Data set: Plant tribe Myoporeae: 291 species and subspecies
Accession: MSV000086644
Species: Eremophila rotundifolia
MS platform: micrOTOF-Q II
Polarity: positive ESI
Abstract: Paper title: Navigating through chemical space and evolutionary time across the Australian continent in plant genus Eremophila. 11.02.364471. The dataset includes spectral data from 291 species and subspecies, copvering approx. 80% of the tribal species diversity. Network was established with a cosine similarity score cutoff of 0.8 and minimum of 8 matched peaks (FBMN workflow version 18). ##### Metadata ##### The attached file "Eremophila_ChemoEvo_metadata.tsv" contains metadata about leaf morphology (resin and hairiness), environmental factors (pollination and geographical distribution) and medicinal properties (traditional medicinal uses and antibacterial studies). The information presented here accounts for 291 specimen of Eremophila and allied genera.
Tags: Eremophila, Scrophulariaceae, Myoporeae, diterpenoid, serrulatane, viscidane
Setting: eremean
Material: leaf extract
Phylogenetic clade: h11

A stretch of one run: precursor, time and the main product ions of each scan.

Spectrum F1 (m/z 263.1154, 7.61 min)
| Mass | I(rel) |
| ----- | ----- |
| 95.013 | 100 |
| 173.057 | 20 |
| 145.066 | 15 |
| 119.083 | 14 |
| 91.053 | 13 |
| 117.070 | 11 |
| 149.057 | 10 |
| 135.079 | 9 |
| 83.049 | 7 |
| 129.086 | 7 |
| 95.079 | 6 |
| 81.065 | 6 |
| 161.050 | 5 |
| 119.056 | 5 |
| 147.078 | 5 |
| 148.085 | 5 |
| 107.082 | 4 |
| 116.071 | 4 |

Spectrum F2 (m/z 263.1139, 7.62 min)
| Mass | I(rel) |
| ----- | ----- |
| 95.014 | 100 |
| 145.068 | 30 |
| 173.058 | 23 |
| 147.078 | 17 |
| 107.080 | 14 |
| 117.068 | 13 |
| 83.047 | 10 |
| 149.058 | 10 |
| 121.063 | 9 |
| 135.081 | 8 |
| 109.064 | 8 |
| 91.057 | 8 |
| 93.072 | 7 |
| 96.015 | 7 |
| 95.046 | 7 |
| 150.057 | 7 |
| 105.071 | 6 |
| 129.070 | 6 |

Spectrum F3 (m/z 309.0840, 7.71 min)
| Mass | I(rel) |
| ----- | ----- |
| 163.039 | 100 |
| 164.042 | 15 |
| 145.030 | 14 |
| 83.046 | 9 |
| 135.042 | 7 |
| 129.060 | 6 |
| 107.059 | 5 |
| 134.057 | 5 |

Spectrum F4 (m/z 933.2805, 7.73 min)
| Mass | I(rel) |
| ----- | ----- |
| 309.097 | 100 |
| 291.086 | 20 |
| 310.098 | 18 |
| 456.162 | 6 |
| 163.038 | 4 |
| 455.159 | 4 |
| 311.102 | 4 |
| 292.088 | 4 |
| 874.494 | 2 |
| 472.124 | 2 |
| 419.119 | 2 |
| 164.041 | 2 |

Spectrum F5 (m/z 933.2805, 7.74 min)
| Mass | I(rel) |
| ----- | ----- |
| 309.095 | 100 |
| 291.087 | 26 |
| 310.101 | 13 |
| 311.101 | 4 |
| 163.037 | 4 |
| 455.160 | 3 |
| 292.090 | 2 |
| 181.048 | 2 |
| 419.145 | 2 |
| 164.040 | 1 |
| 915.336 | 1 |
| 201.080 | 1 |

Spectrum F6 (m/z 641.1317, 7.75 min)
| Mass | I(rel) |
| ----- | ----- |
| 177.054 | 100 |
| 303.046 | 18 |
| 339.104 | 11 |
| 178.057 | 8 |
| 321.095 | 5 |
| 145.026 | 5 |
| 304.056 | 3 |
| 486.228 | 2 |
| 163.035 | 2 |
| 145.057 | 2 |
| 340.105 | 2 |
| 151.084 | 2 |

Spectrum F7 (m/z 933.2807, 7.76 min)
| Mass | I(rel) |
| ----- | ----- |
| 309.097 | 100 |
| 291.087 | 27 |
| 310.104 | 15 |
| 163.037 | 7 |
| 455.164 | 7 |
| 292.091 | 6 |
| 311.098 | 4 |
| 217.043 | 2 |

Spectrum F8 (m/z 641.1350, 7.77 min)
| Mass | I(rel) |
| ----- | ----- |
| 177.055 | 100 |
| 339.106 | 16 |
| 303.053 | 13 |
| 178.057 | 10 |
| 321.099 | 8 |
| 145.042 | 4 |
| 178.102 | 2 |
| 127.048 | 2 |
| 139.040 | 2 |
| 195.062 | 2 |
| 253.072 | 2 |
| 81.075 | 2 |
| 121.027 | 2 |
| 165.082 | 2 |
| 304.054 | 2 |

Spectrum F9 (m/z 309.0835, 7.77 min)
| Mass | I(rel) |
| ----- | ----- |
| 163.039 | 100 |
| 145.029 | 11 |
| 164.042 | 10 |
| 83.047 | 10 |
| 135.044 | 6 |
| 85.032 | 4 |
| 121.095 | 3 |
| 130.054 | 2 |
| 210.111 | 2 |

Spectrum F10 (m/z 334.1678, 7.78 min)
| Mass | I(rel) |
| ----- | ----- |
| 99.044 | 100 |
| 171.065 | 47 |
| 153.056 | 23 |
| 199.059 | 21 |
| 113.023 | 13 |
| 113.054 | 8 |
| 217.073 | 8 |
| 100.048 | 7 |
| 172.068 | 5 |
| 175.109 | 4 |
| 125.063 | 4 |
| 107.048 | 4 |
| 189.130 | 4 |
| 97.068 | 3 |
| 145.099 | 3 |
| 165.126 | 3 |
| 71.050 | 3 |
| 85.067 | 3 |

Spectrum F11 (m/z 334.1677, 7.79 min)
| Mass | I(rel) |
| ----- | ----- |
| 99.044 | 100 |
| 171.065 | 41 |
| 153.055 | 36 |
| 199.062 | 22 |
| 217.072 | 11 |
| 113.024 | 9 |
| 71.049 | 7 |
| 159.067 | 6 |
| 125.057 | 5 |
| 111.042 | 5 |
| 147.112 | 4 |
| 85.066 | 4 |
| 83.050 | 4 |
| 163.107 | 4 |
| 101.018 | 4 |
| 189.130 | 4 |
| 100.048 | 3 |
| 172.068 | 3 |

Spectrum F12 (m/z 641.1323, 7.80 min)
| Mass | I(rel) |
| ----- | ----- |
| 177.055 | 100 |
| 303.049 | 12 |
| 339.107 | 11 |
| 321.099 | 10 |
| 178.057 | 9 |
| 163.038 | 4 |
| 145.031 | 4 |
| 322.098 | 3 |
| 340.116 | 3 |
| 322.148 | 3 |
| 164.039 | 3 |
| 179.072 | 3 |
| 195.054 | 2 |
| 317.102 | 2 |
| 117.033 | 2 |
| 304.050 | 2 |

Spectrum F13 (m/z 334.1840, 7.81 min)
| Mass | I(rel) |
| ----- | ----- |
| 99.043 | 100 |
| 171.064 | 44 |
| 153.055 | 25 |
| 199.059 | 19 |
| 113.023 | 15 |
| 111.045 | 10 |
| 100.045 | 9 |
| 217.069 | 9 |
| 113.059 | 8 |
| 125.062 | 7 |
| 172.066 | 5 |
| 85.065 | 5 |
| 71.047 | 5 |
| 101.023 | 4 |
| 189.126 | 3 |
| 172.110 | 3 |
| 200.060 | 3 |
| 93.071 | 3 |

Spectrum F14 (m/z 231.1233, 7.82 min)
| Mass | I(rel) |
| ----- | ----- |
| 95.012 | 100 |
| 121.101 | 31 |
| 93.069 | 24 |
| 105.070 | 15 |
| 79.054 | 10 |
| 96.012 | 7 |
| 109.065 | 7 |
| 91.054 | 6 |
| 106.076 | 5 |
| 81.076 | 5 |
| 143.085 | 4 |

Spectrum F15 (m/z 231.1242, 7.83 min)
| Mass | I(rel) |
| ----- | ----- |
| 95.012 | 100 |
| 121.101 | 35 |
| 93.070 | 25 |
| 105.070 | 10 |
| 79.056 | 7 |
| 119.085 | 6 |
| 96.019 | 6 |
| 109.075 | 5 |
| 81.070 | 5 |
| 94.072 | 4 |
| 106.073 | 4 |
| 91.057 | 4 |
| 122.104 | 4 |
| 129.064 | 4 |
| 121.066 | 3 |
| 143.089 | 3 |
| 105.044 | 3 |
| 147.082 | 3 |

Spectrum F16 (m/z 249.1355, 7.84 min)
| Mass | I(rel) |
| ----- | ----- |
| 95.013 | 100 |
| 121.101 | 48 |
| 93.071 | 17 |
| 79.053 | 12 |
| 91.055 | 9 |
| 81.037 | 8 |
| 85.065 | 6 |
| 105.069 | 6 |
| 122.103 | 4 |
| 96.015 | 4 |
| 150.076 | 4 |
| 99.039 | 4 |
| 170.106 | 4 |
| 99.060 | 3 |
| 163.067 | 3 |
| 81.067 | 3 |

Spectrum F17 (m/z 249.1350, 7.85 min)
| Mass | I(rel) |
| ----- | ----- |
| 95.013 | 100 |
| 121.101 | 62 |
| 93.070 | 24 |
| 105.069 | 14 |
| 109.062 | 9 |
| 147.077 | 9 |
| 91.054 | 8 |
| 96.015 | 7 |
| 122.104 | 7 |
| 85.065 | 6 |
| 99.045 | 5 |
| 67.061 | 4 |
| 77.037 | 4 |
| 135.118 | 4 |
| 165.088 | 4 |
| 95.085 | 4 |
| 79.050 | 4 |
| 109.097 | 4 |

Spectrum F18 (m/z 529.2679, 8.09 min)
| Mass | I(rel) |
| ----- | ----- |
| 183.065 | 100 |
| 313.185 | 16 |
| 184.071 | 15 |
| 123.042 | 15 |
| 165.061 | 15 |
| 147.116 | 14 |
| 271.132 | 14 |
| 159.111 | 11 |
| 253.129 | 10 |
| 145.101 | 10 |
| 177.044 | 8 |
| 137.131 | 7 |
| 161.056 | 7 |
| 203.110 | 7 |
| 293.157 | 6 |
| 201.184 | 6 |
| 211.149 | 5 |
| 285.156 | 5 |

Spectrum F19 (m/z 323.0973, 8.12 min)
| Mass | I(rel) |
| ----- | ----- |
| 177.054 | 100 |
| 145.030 | 47 |
| 178.060 | 12 |
| 117.032 | 12 |
| 83.048 | 5 |
| 163.041 | 4 |
| 146.032 | 4 |
| 149.058 | 4 |
| 107.047 | 3 |
| 89.039 | 2 |
| 224.087 | 2 |
| 138.106 | 2 |
| 145.111 | 2 |
| 105.071 | 2 |
| 91.061 | 2 |
| 224.118 | 2 |

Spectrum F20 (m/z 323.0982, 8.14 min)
| Mass | I(rel) |
| ----- | ----- |
| 177.054 | 100 |
| 145.026 | 51 |
| 178.057 | 11 |
| 117.031 | 9 |
| 146.031 | 6 |
| 163.038 | 4 |
| 83.048 | 4 |
| 149.059 | 3 |
| 99.040 | 2 |
| 81.079 | 2 |
| 135.039 | 2 |
| 89.037 | 2 |
| 179.091 | 2 |
| 111.047 | 1 |

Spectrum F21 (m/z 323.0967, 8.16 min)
| Mass | I(rel) |
| ----- | ----- |
| 177.054 | 100 |
| 145.028 | 61 |
| 178.057 | 14 |
| 117.033 | 12 |
| 146.032 | 9 |
| 163.036 | 7 |
| 149.060 | 7 |
| 89.039 | 4 |
| 111.042 | 3 |
| 133.100 | 2 |
| 207.142 | 2 |

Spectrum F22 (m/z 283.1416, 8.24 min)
| Mass | I(rel) |
| ----- | ----- |
| 137.095 | 100 |
| 95.013 | 67 |
| 167.069 | 37 |
| 161.058 | 30 |
| 147.081 | 22 |
| 125.059 | 21 |
| 165.091 | 14 |
| 95.090 | 11 |
| 138.101 | 10 |
| 119.084 | 10 |
| 96.015 | 10 |
| 109.099 | 8 |
| 162.065 | 7 |
| 117.068 | 6 |
| 81.069 | 6 |
| 95.052 | 6 |
| 93.074 | 6 |
| 193.086 | 6 |

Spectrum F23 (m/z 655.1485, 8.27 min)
| Mass | I(rel) |
| ----- | ----- |
| 207.067 | 100 |
| 287.055 | 22 |
| 208.066 | 13 |
| 369.135 | 11 |
| 175.041 | 11 |
| 351.107 | 7 |
| 393.108 | 6 |
| 225.075 | 5 |
| 177.052 | 4 |

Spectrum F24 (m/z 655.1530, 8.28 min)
| Mass | I(rel) |
| ----- | ----- |
| 207.065 | 100 |
| 369.124 | 14 |
| 208.068 | 12 |
| 287.063 | 10 |
| 175.035 | 7 |
| 351.106 | 6 |
| 209.080 | 5 |

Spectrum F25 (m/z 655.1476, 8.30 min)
| Mass | I(rel) |
| ----- | ----- |
| 207.066 | 100 |
| 287.051 | 16 |
| 369.122 | 10 |
| 208.067 | 10 |
| 351.112 | 10 |
| 175.035 | 7 |
| 91.060 | 7 |
| 163.038 | 6 |
| 287.101 | 6 |
| 325.120 | 6 |
| 209.064 | 5 |

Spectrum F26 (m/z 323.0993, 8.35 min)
| Mass | I(rel) |
| ----- | ----- |
| 177.056 | 100 |
| 145.031 | 26 |
| 178.055 | 15 |
| 163.041 | 6 |
| 99.045 | 5 |
| 117.036 | 4 |
| 146.032 | 4 |
| 137.061 | 4 |
| 130.061 | 3 |
| 83.066 | 3 |
| 89.050 | 3 |
| 149.058 | 3 |
| 181.105 | 3 |
| 225.089 | 3 |

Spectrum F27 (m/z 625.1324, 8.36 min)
| Mass | I(rel) |
| ----- | ----- |
| 177.054 | 100 |
| 287.052 | 23 |
| 178.058 | 13 |
| 339.107 | 12 |
| 321.097 | 7 |
| 145.027 | 5 |
| 340.122 | 4 |
| 288.061 | 4 |
| 321.144 | 3 |
| 289.070 | 2 |
| 322.088 | 2 |

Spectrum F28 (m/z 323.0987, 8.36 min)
| Mass | I(rel) |
| ----- | ----- |
| 177.055 | 100 |
| 145.029 | 20 |
| 178.057 | 15 |
| 163.037 | 6 |
| 117.036 | 3 |
| 137.064 | 3 |
| 83.045 | 3 |
| 146.030 | 3 |
| 175.116 | 2 |
| 163.101 | 2 |

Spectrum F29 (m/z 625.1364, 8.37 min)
| Mass | I(rel) |
| ----- | ----- |
| 177.054 | 100 |
| 287.055 | 14 |
| 339.106 | 13 |
| 178.056 | 10 |
| 321.103 | 6 |
| 145.028 | 4 |
| 288.056 | 3 |
| 340.106 | 3 |
| 322.091 | 2 |
| 322.138 | 2 |
| 195.077 | 2 |
| 117.030 | 1 |
| 109.038 | 1 |

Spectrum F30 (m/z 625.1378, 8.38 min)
| Mass | I(rel) |
| ----- | ----- |
| 177.054 | 100 |
| 287.057 | 19 |
| 339.108 | 10 |
| 178.058 | 8 |
| 321.103 | 7 |
| 145.028 | 4 |
| 322.101 | 3 |
| 340.109 | 2 |
| 195.065 | 2 |
| 179.061 | 2 |
| 288.058 | 2 |
| 146.035 | 1 |
| 127.041 | 1 |
| 177.159 | 1 |

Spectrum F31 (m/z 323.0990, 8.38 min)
| Mass | I(rel) |
| ----- | ----- |
| 177.055 | 100 |
| 145.029 | 29 |
| 178.058 | 11 |
| 163.040 | 4 |
| 231.081 | 4 |
| 137.060 | 3 |
| 89.045 | 3 |
| 163.079 | 3 |
| 83.047 | 3 |
| 149.060 | 2 |
| 117.035 | 2 |
| 121.065 | 2 |
| 134.034 | 2 |

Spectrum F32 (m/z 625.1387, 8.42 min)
| Mass | I(rel) |
| ----- | ----- |
| 177.055 | 100 |
| 287.053 | 12 |
| 339.106 | 11 |
| 178.059 | 10 |
| 321.094 | 9 |
| 145.031 | 3 |
| 340.112 | 3 |
| 322.100 | 2 |
| 117.033 | 1 |
| 147.046 | 1 |
| 195.066 | 1 |

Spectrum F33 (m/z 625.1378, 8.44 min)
| Mass | I(rel) |
| ----- | ----- |
| 177.055 | 100 |
| 287.054 | 14 |
| 321.100 | 12 |
| 339.107 | 11 |
| 178.057 | 8 |
| 288.056 | 5 |
| 145.027 | 4 |
| 195.064 | 4 |
| 147.046 | 2 |
| 179.061 | 2 |
| 340.099 | 1 |
| 225.172 | 1 |

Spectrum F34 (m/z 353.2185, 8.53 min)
| Mass | I(rel) |
| ----- | ----- |
| 107.050 | 100 |
| 165.089 | 59 |
| 207.065 | 47 |
| 147.083 | 34 |
| 289.222 | 27 |
| 119.088 | 21 |
| 153.129 | 19 |
| 71.049 | 18 |
| 175.039 | 16 |
| 271.203 | 16 |
| 148.083 | 16 |
| 177.149 | 15 |
| 317.217 | 15 |
| 259.175 | 14 |
| 213.163 | 14 |
| 95.085 | 12 |
| 177.123 | 12 |
| 231.174 | 12 |

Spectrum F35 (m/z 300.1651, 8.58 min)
| Mass | I(rel) |
| ----- | ----- |
| 99.044 | 100 |
| 123.042 | 35 |
| 165.055 | 16 |
| 83.010 | 9 |
| 131.085 | 8 |
| 183.064 | 8 |
| 91.051 | 8 |
| 69.067 | 8 |
| 93.073 | 8 |
| 71.050 | 7 |
| 191.099 | 7 |
| 83.046 | 7 |
| 85.062 | 7 |
| 81.082 | 6 |
| 83.085 | 6 |
| 135.084 | 6 |
| 95.083 | 5 |
| 105.069 | 5 |

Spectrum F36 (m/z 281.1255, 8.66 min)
| Mass | I(rel) |
| ----- | ----- |
| 83.049 | 100 |
| 95.013 | 53 |
| 105.034 | 22 |
| 99.042 | 21 |
| 173.060 | 21 |
| 165.057 | 15 |
| 145.063 | 14 |
| 123.042 | 12 |
| 79.052 | 8 |
| 95.048 | 8 |
| 107.084 | 7 |
| 81.071 | 7 |
| 167.064 | 7 |
| 93.069 | 5 |
| 91.052 | 5 |
| 135.086 | 5 |
| 147.109 | 5 |
| 190.878 | 5 |

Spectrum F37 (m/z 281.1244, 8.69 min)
| Mass | I(rel) |
| ----- | ----- |
| 83.048 | 100 |
| 105.033 | 29 |
| 123.045 | 21 |
| 95.012 | 15 |
| 137.060 | 12 |
| 95.048 | 10 |
| 165.055 | 9 |
| 183.066 | 6 |
| 84.051 | 5 |
| 99.043 | 5 |
| 145.063 | 3 |
| 124.046 | 3 |
| 106.038 | 2 |
| 109.029 | 2 |
| 109.069 | 2 |
| 77.040 | 2 |
| 149.058 | 2 |
| 101.060 | 2 |

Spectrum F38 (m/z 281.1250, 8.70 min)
| Mass | I(rel) |
| ----- | ----- |
| 83.049 | 100 |
| 105.034 | 34 |
| 123.044 | 29 |
| 165.053 | 14 |
| 137.057 | 11 |
| 95.013 | 11 |
| 95.049 | 9 |
| 84.053 | 9 |
| 183.065 | 7 |
| 99.042 | 5 |
| 106.041 | 4 |
| 117.070 | 3 |
| 163.074 | 3 |
| 145.061 | 2 |
| 67.054 | 2 |
| 167.071 | 2 |
| 77.038 | 2 |
| 107.084 | 2 |

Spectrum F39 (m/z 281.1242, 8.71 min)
| Mass | I(rel) |
| ----- | ----- |
| 83.049 | 100 |
| 105.034 | 32 |
| 123.043 | 31 |
| 95.048 | 13 |
| 165.054 | 12 |
| 137.060 | 10 |
| 95.013 | 9 |
| 183.064 | 7 |
| 84.054 | 3 |
| 99.042 | 3 |
| 119.083 | 3 |
| 106.042 | 2 |
| 109.068 | 2 |
| 93.071 | 2 |
| 117.067 | 2 |
| 124.045 | 2 |
| 173.059 | 2 |
| 145.068 | 2 |

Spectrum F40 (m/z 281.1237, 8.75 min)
| Mass | I(rel) |
| ----- | ----- |
| 83.049 | 100 |
| 123.045 | 31 |
| 105.034 | 20 |
| 183.066 | 19 |
| 165.055 | 14 |
| 95.049 | 11 |
| 95.011 | 8 |
| 137.059 | 8 |
| 67.052 | 4 |
| 84.055 | 3 |
| 109.066 | 3 |
| 147.042 | 2 |
| 99.049 | 2 |
| 124.048 | 2 |
| 184.069 | 2 |
| 79.057 | 2 |
| 125.020 | 2 |
| 145.066 | 2 |

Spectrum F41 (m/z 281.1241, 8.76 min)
| Mass | I(rel) |
| ----- | ----- |
| 83.049 | 100 |
| 123.044 | 34 |
| 183.067 | 19 |
| 165.054 | 12 |
| 95.049 | 10 |
| 105.034 | 7 |
| 84.052 | 5 |
| 137.060 | 5 |
| 67.053 | 3 |
| 95.013 | 3 |
| 124.047 | 3 |
| 93.069 | 2 |
| 141.053 | 2 |
| 184.068 | 2 |
| 109.065 | 1 |
| 119.049 | 1 |
| 166.057 | 1 |
| 77.038 | 1 |

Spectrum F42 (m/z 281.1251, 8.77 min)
| Mass | I(rel) |
| ----- | ----- |
| 83.049 | 100 |
| 123.044 | 40 |
| 183.065 | 26 |
| 95.048 | 15 |
| 165.054 | 12 |
| 84.052 | 6 |
| 105.034 | 4 |
| 184.068 | 3 |
| 125.025 | 3 |
| 67.054 | 3 |
| 137.058 | 3 |
| 124.048 | 2 |
| 79.053 | 2 |
| 121.065 | 2 |
| 109.065 | 1 |
| 117.071 | 1 |
| 93.069 | 1 |
| 141.042 | 1 |

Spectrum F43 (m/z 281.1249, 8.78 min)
| Mass | I(rel) |
| ----- | ----- |
| 83.049 | 100 |
| 123.044 | 33 |
| 183.066 | 29 |
| 165.056 | 11 |
| 95.049 | 10 |
| 137.060 | 6 |
| 84.052 | 5 |
| 67.055 | 4 |
| 124.046 | 3 |
| 141.055 | 3 |
| 184.070 | 3 |
| 105.034 | 3 |
| 125.023 | 2 |
| 93.070 | 2 |
| 166.056 | 2 |
| 77.038 | 1 |
| 147.043 | 1 |
| 167.073 | 1 |

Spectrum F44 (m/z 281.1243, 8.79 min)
| Mass | I(rel) |
| ----- | ----- |
| 83.049 | 100 |
| 123.044 | 31 |
| 183.066 | 25 |
| 95.049 | 11 |
| 165.055 | 11 |
| 84.051 | 5 |
| 125.023 | 3 |
| 184.069 | 3 |
| 137.062 | 3 |
| 67.055 | 2 |
| 79.053 | 2 |
| 124.048 | 2 |
| 166.056 | 2 |
| 105.032 | 2 |
| 95.013 | 2 |
| 141.057 | 2 |
| 93.070 | 1 |

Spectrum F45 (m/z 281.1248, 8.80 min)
| Mass | I(rel) |
| ----- | ----- |
| 83.049 | 100 |
| 123.044 | 33 |
| 183.065 | 31 |
| 95.049 | 11 |
| 165.054 | 10 |
| 84.053 | 4 |
| 137.061 | 3 |
| 67.053 | 3 |
| 184.066 | 3 |
| 125.023 | 3 |
| 124.049 | 2 |
| 141.055 | 2 |
| 79.056 | 2 |
| 105.072 | 2 |
| 119.046 | 1 |
| 109.066 | 1 |
| 135.080 | 1 |
| 166.060 | 1 |

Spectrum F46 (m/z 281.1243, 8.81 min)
| Mass | I(rel) |
| ----- | ----- |
| 83.049 | 100 |
| 123.044 | 35 |
| 183.065 | 31 |
| 95.049 | 12 |
| 165.055 | 10 |
| 84.052 | 5 |
| 137.059 | 5 |
| 67.054 | 4 |
| 184.068 | 3 |
| 124.048 | 2 |
| 141.054 | 2 |
| 125.022 | 2 |
| 147.047 | 2 |
| 119.049 | 2 |
| 166.058 | 2 |
| 107.086 | 1 |
| 96.051 | 1 |
| 93.071 | 1 |

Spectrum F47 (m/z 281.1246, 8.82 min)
| Mass | I(rel) |
| ----- | ----- |
| 83.049 | 100 |
| 183.065 | 34 |
| 123.044 | 33 |
| 95.048 | 10 |
| 165.055 | 9 |
| 84.052 | 5 |
| 67.053 | 4 |
| 184.070 | 3 |
| 125.025 | 3 |
| 124.046 | 2 |
| 137.060 | 2 |
| 79.055 | 2 |
| 141.054 | 2 |
| 105.035 | 2 |
| 93.069 | 2 |
| 95.012 | 2 |
| 109.064 | 1 |
| 147.045 | 1 |

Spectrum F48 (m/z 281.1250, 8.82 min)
| Mass | I(rel) |
| ----- | ----- |
| 83.049 | 100 |
| 183.064 | 40 |
| 123.045 | 38 |
| 165.054 | 11 |
| 95.049 | 10 |
| 84.052 | 5 |
| 137.060 | 4 |
| 125.024 | 4 |
| 184.066 | 4 |
| 124.047 | 2 |
| 67.057 | 2 |
| 79.055 | 2 |
| 141.055 | 2 |
| 161.062 | 2 |
| 107.085 | 2 |
| 166.060 | 1 |
| 147.042 | 1 |
| 105.033 | 1 |

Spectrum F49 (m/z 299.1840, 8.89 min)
| Mass | I(rel) |
| ----- | ----- |
| 183.067 | 100 |
| 83.048 | 46 |
| 123.042 | 38 |
| 165.054 | 19 |
| 83.012 | 16 |
| 95.047 | 12 |
| 184.073 | 8 |
| 81.064 | 7 |
| 166.084 | 7 |
| 107.089 | 7 |
| 215.105 | 6 |
| 137.062 | 6 |
| 175.108 | 5 |
| 141.067 | 5 |
| 91.054 | 5 |
| 99.045 | 5 |
| 165.121 | 5 |

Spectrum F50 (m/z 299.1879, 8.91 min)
| Mass | I(rel) |
| ----- | ----- |
| 183.065 | 100 |
| 83.049 | 79 |
| 123.045 | 48 |
| 83.012 | 15 |
| 165.055 | 13 |
| 184.071 | 12 |
| 95.049 | 9 |
| 213.123 | 7 |
| 183.144 | 5 |
| 107.053 | 5 |
| 197.131 | 5 |
| 185.066 | 5 |
| 124.044 | 4 |
| 143.106 | 4 |
| 101.024 | 4 |
| 119.084 | 4 |
| 159.116 | 4 |
| 141.060 | 4 |

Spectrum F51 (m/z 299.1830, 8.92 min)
| Mass | I(rel) |
| ----- | ----- |
| 183.066 | 100 |
| 83.049 | 65 |
| 123.044 | 49 |
| 83.012 | 16 |
| 95.050 | 14 |
| 165.057 | 14 |
| 184.066 | 11 |
| 137.060 | 10 |
| 84.051 | 8 |
| 96.063 | 6 |
| 67.052 | 6 |
| 141.052 | 6 |
| 123.120 | 4 |
| 177.136 | 4 |
| 107.079 | 3 |
| 189.120 | 3 |

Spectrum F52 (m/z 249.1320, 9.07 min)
| Mass | I(rel) |
| ----- | ----- |
| 95.012 | 100 |
| 121.101 | 34 |
| 83.048 | 28 |
| 85.064 | 27 |
| 99.043 | 23 |
| 93.069 | 21 |
| 165.093 | 12 |
| 147.078 | 11 |
| 121.067 | 9 |
| 167.070 | 7 |
| 105.069 | 6 |
| 79.053 | 6 |
| 71.049 | 6 |
| 119.083 | 5 |
| 96.017 | 4 |
| 81.039 | 4 |
| 81.067 | 4 |
| 86.066 | 3 |

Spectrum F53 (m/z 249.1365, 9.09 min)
| Mass | I(rel) |
| ----- | ----- |
| 95.013 | 100 |
| 121.101 | 33 |
| 99.043 | 31 |
| 85.064 | 26 |
| 83.049 | 18 |
| 93.069 | 13 |
| 165.091 | 8 |
| 167.066 | 8 |
| 119.084 | 6 |
| 147.078 | 6 |
| 105.069 | 5 |
| 96.015 | 5 |
| 167.097 | 5 |
| 81.067 | 4 |
| 121.063 | 4 |
| 71.047 | 4 |
| 107.088 | 4 |
| 79.053 | 3 |

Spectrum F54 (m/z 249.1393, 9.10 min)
| Mass | I(rel) |
| ----- | ----- |
| 95.012 | 100 |
| 121.102 | 33 |
| 85.065 | 25 |
| 83.049 | 21 |
| 99.044 | 20 |
| 165.092 | 16 |
| 147.081 | 8 |
| 93.075 | 7 |
| 105.071 | 6 |
| 121.066 | 6 |
| 109.065 | 5 |
| 167.074 | 5 |
| 96.018 | 5 |
| 91.054 | 4 |
| 79.053 | 4 |
| 106.070 | 4 |
| 119.089 | 3 |
| 81.069 | 3 |

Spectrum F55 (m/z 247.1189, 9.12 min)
| Mass | I(rel) |
| ----- | ----- |
| 95.013 | 100 |
| 121.101 | 31 |
| 85.064 | 28 |
| 99.044 | 18 |
| 165.089 | 16 |
| 83.049 | 16 |
| 93.070 | 14 |
| 147.082 | 10 |
| 167.075 | 8 |
| 119.085 | 5 |
| 105.074 | 4 |
| 79.050 | 4 |
| 67.051 | 4 |
| 97.073 | 4 |
| 71.051 | 4 |
| 109.066 | 4 |
| 91.055 | 4 |
| 107.084 | 3 |

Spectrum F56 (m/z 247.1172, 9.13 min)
| Mass | I(rel) |
| ----- | ----- |
| 95.013 | 100 |
| 83.049 | 42 |
| 85.065 | 30 |
| 121.101 | 25 |
| 99.042 | 25 |
| 165.088 | 17 |
| 93.069 | 16 |
| 91.053 | 11 |
| 119.086 | 10 |
| 79.054 | 8 |
| 81.069 | 8 |
| 105.069 | 6 |
| 71.047 | 6 |
| 147.080 | 6 |
| 143.087 | 5 |
| 145.086 | 5 |
| 205.133 | 4 |
| 168.096 | 4 |

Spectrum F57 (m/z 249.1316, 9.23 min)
| Mass | I(rel) |
| ----- | ----- |
| 95.013 | 100 |
| 83.049 | 39 |
| 121.103 | 29 |
| 165.088 | 26 |
| 99.046 | 26 |
| 147.082 | 24 |
| 85.066 | 23 |
| 93.068 | 23 |
| 105.070 | 16 |
| 119.085 | 16 |
| 149.064 | 14 |
| 107.086 | 12 |
| 96.017 | 10 |
| 81.071 | 10 |
| 91.057 | 8 |
| 133.096 | 7 |
| 143.084 | 7 |
| 121.058 | 7 |

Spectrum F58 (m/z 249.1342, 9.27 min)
| Mass | I(rel) |
| ----- | ----- |
| 95.013 | 100 |
| 119.086 | 66 |
| 147.079 | 64 |
| 105.069 | 61 |
| 93.070 | 59 |
| 91.056 | 59 |
| 83.050 | 54 |
| 85.064 | 52 |
| 143.089 | 48 |
| 175.076 | 45 |
| 165.091 | 43 |
| 149.058 | 38 |
| 107.086 | 35 |
| 157.100 | 32 |
| 171.079 | 26 |
| 121.100 | 25 |
| 81.069 | 24 |
| 185.129 | 24 |

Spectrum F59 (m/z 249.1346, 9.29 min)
| Mass | I(rel) |
| ----- | ----- |
| 95.013 | 100 |
| 119.085 | 82 |
| 93.068 | 72 |
| 147.082 | 63 |
| 165.091 | 55 |
| 107.086 | 51 |
| 175.078 | 50 |
| 143.084 | 47 |
| 83.048 | 43 |
| 91.054 | 43 |
| 105.072 | 39 |
| 85.064 | 38 |
| 129.069 | 35 |
| 99.043 | 33 |
| 79.055 | 31 |
| 121.104 | 30 |
| 131.085 | 29 |
| 203.144 | 29 |

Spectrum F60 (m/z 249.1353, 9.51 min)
| Mass | I(rel) |
| ----- | ----- |
| 95.013 | 100 |
| 93.069 | 45 |
| 107.085 | 40 |
| 121.100 | 39 |
| 83.049 | 31 |
| 99.043 | 29 |
| 105.069 | 27 |
| 135.115 | 27 |
| 85.062 | 23 |
| 147.081 | 18 |
| 165.092 | 14 |
| 81.073 | 11 |
| 91.052 | 11 |
| 77.037 | 10 |
| 79.056 | 10 |
| 119.084 | 9 |
| 95.086 | 9 |
| 92.057 | 8 |

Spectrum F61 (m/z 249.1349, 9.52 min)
| Mass | I(rel) |
| ----- | ----- |
| 107.086 | 100 |
| 95.012 | 98 |
| 93.070 | 89 |
| 135.117 | 73 |
| 83.048 | 52 |
| 91.054 | 47 |
| 121.100 | 38 |
| 85.064 | 31 |
| 105.071 | 26 |
| 119.084 | 21 |
| 99.043 | 15 |
| 67.054 | 14 |
| 165.092 | 14 |
| 136.118 | 13 |
| 121.063 | 12 |
| 147.081 | 12 |
| 111.010 | 11 |
| 77.040 | 11 |

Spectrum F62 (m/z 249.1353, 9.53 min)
| Mass | I(rel) |
| ----- | ----- |
| 107.085 | 100 |
| 93.070 | 100 |
| 135.116 | 82 |
| 95.013 | 54 |
| 91.055 | 31 |
| 79.054 | 26 |
| 83.049 | 24 |
| 105.069 | 24 |
| 121.101 | 22 |
| 85.064 | 16 |
| 81.069 | 13 |
| 119.088 | 13 |
| 99.043 | 12 |
| 95.084 | 12 |
| 159.119 | 9 |
| 94.071 | 9 |
| 147.081 | 8 |
| 108.088 | 8 |

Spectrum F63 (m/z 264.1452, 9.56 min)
| Mass | I(rel) |
| ----- | ----- |
| 110.024 | 100 |
| 83.049 | 43 |
| 85.063 | 37 |
| 99.045 | 36 |
| 125.059 | 19 |
| 167.067 | 19 |
| 93.069 | 12 |
| 180.105 | 11 |
| 79.053 | 10 |
| 121.101 | 10 |
| 119.089 | 9 |
| 69.069 | 9 |
| 107.086 | 9 |
| 71.048 | 9 |
| 107.046 | 8 |
| 135.122 | 8 |
| 67.054 | 7 |
| 154.088 | 7 |

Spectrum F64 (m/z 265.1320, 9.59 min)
| Mass | I(rel) |
| ----- | ----- |
| 83.049 | 100 |
| 110.024 | 56 |
| 125.059 | 35 |
| 167.071 | 30 |
| 99.044 | 15 |
| 85.063 | 15 |
| 81.069 | 11 |
| 79.054 | 10 |
| 93.070 | 9 |
| 121.063 | 9 |
| 95.011 | 8 |
| 71.048 | 7 |
| 180.103 | 7 |
| 135.114 | 5 |
| 107.051 | 5 |
| 126.062 | 4 |
| 168.069 | 4 |
| 69.071 | 4 |

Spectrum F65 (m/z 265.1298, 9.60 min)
| Mass | I(rel) |
| ----- | ----- |
| 83.049 | 100 |
| 125.060 | 45 |
| 167.069 | 36 |
| 110.023 | 30 |
| 99.043 | 14 |
| 107.048 | 10 |
| 121.065 | 10 |
| 93.072 | 8 |
| 85.063 | 7 |
| 79.053 | 7 |
| 84.050 | 6 |
| 149.057 | 6 |
| 119.082 | 6 |
| 95.013 | 5 |
| 81.070 | 5 |
| 126.060 | 4 |
| 109.101 | 4 |
| 180.101 | 4 |

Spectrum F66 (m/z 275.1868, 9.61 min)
| Mass | I(rel) |
| ----- | ----- |
| 173.131 | 100 |
| 119.085 | 65 |
| 145.102 | 39 |
| 133.098 | 35 |
| 159.118 | 35 |
| 105.070 | 34 |
| 131.085 | 19 |
| 147.119 | 19 |
| 174.138 | 18 |
| 161.133 | 17 |
| 157.104 | 15 |
| 115.073 | 15 |
| 95.084 | 14 |
| 107.084 | 13 |
| 111.113 | 13 |
| 69.073 | 12 |
| 134.108 | 12 |
| 158.104 | 12 |

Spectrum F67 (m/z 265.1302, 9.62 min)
| Mass | I(rel) |
| ----- | ----- |
| 83.049 | 100 |
| 125.058 | 44 |
| 167.070 | 43 |
| 110.023 | 14 |
| 107.047 | 8 |
| 121.063 | 7 |
| 84.052 | 6 |
| 99.043 | 6 |
| 119.082 | 5 |
| 163.075 | 5 |
| 81.070 | 4 |
| 149.058 | 4 |
| 165.092 | 4 |
| 79.054 | 4 |
| 126.064 | 4 |
| 121.100 | 4 |
| 85.062 | 4 |
| 77.035 | 4 |

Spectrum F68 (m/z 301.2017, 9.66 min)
| Mass | I(rel) |
| ----- | ----- |
| 131.086 | 100 |
| 91.055 | 21 |
| 133.099 | 14 |
| 132.086 | 14 |
| 171.113 | 10 |
| 145.099 | 9 |
| 129.070 | 8 |
| 119.086 | 7 |
| 116.061 | 7 |
| 69.069 | 7 |
| 135.117 | 7 |
| 143.089 | 7 |
| 159.118 | 7 |
| 105.071 | 7 |
| 157.105 | 6 |
| 95.084 | 6 |
| 93.069 | 6 |
| 121.102 | 6 |

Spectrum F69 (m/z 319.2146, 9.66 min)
| Mass | I(rel) |
| ----- | ----- |
| 131.086 | 100 |
| 301.217 | 22 |
| 91.053 | 15 |
| 159.119 | 15 |
| 69.068 | 13 |
| 119.082 | 12 |
| 93.069 | 11 |
| 95.087 | 11 |
| 173.125 | 11 |
| 275.193 | 10 |
| 183.122 | 9 |
| 161.134 | 9 |
| 175.146 | 8 |
| 83.083 | 8 |
| 145.100 | 7 |
| 199.145 | 7 |
| 81.071 | 7 |
| 143.084 | 7 |

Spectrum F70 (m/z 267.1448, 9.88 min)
| Mass | I(rel) |
| ----- | ----- |
| 95.012 | 100 |
| 121.099 | 26 |
| 83.050 | 25 |
| 165.087 | 19 |
| 85.064 | 17 |
| 147.082 | 13 |
| 79.051 | 11 |
| 131.087 | 8 |
| 95.058 | 8 |
| 107.085 | 7 |
| 166.098 | 6 |
| 161.146 | 6 |
| 97.038 | 6 |
| 95.091 | 6 |
| 148.077 | 6 |
| 134.072 | 6 |
| 145.100 | 6 |
| 81.067 | 5 |

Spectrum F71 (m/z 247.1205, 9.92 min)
| Mass | I(rel) |
| ----- | ----- |
| 83.049 | 100 |
| 95.013 | 49 |
| 85.062 | 12 |
| 121.100 | 9 |
| 99.043 | 8 |
| 165.090 | 8 |
| 91.052 | 5 |
| 167.072 | 4 |
| 93.072 | 4 |
| 128.061 | 3 |
| 105.072 | 3 |
| 116.055 | 3 |
| 71.049 | 2 |
| 67.055 | 2 |
| 155.080 | 2 |

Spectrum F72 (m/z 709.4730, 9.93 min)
| Mass | I(rel) |
| ----- | ----- |
| 301.216 | 100 |
| 337.244 | 22 |
| 319.230 | 22 |
| 302.219 | 21 |
| 320.238 | 7 |
| 338.244 | 6 |
| 131.091 | 5 |
| 301.372 | 4 |
| 335.209 | 4 |
| 461.243 | 3 |

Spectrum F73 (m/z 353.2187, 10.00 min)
| Mass | I(rel) |
| ----- | ----- |
| 115.074 | 100 |
| 175.146 | 51 |
| 69.070 | 47 |
| 193.158 | 44 |
| 97.064 | 31 |
| 149.097 | 27 |
| 133.102 | 26 |
| 125.060 | 14 |
| 135.117 | 12 |
| 143.072 | 10 |
| 95.085 | 9 |
| 289.234 | 8 |
| 317.208 | 8 |
| 119.087 | 7 |
| 194.165 | 7 |
| 176.172 | 7 |
| 105.072 | 6 |
| 289.207 | 6 |

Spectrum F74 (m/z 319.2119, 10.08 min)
| Mass | I(rel) |
| ----- | ----- |
| 131.084 | 100 |
| 132.089 | 13 |
| 159.114 | 11 |
| 119.084 | 11 |
| 133.100 | 10 |
| 109.099 | 10 |
| 83.083 | 9 |
| 81.067 | 8 |
| 157.103 | 8 |
| 91.051 | 7 |
| 147.084 | 7 |
| 173.135 | 7 |
| 143.092 | 6 |
| 107.085 | 6 |
| 153.084 | 5 |
| 109.067 | 5 |
| 187.174 | 5 |
| 160.073 | 5 |
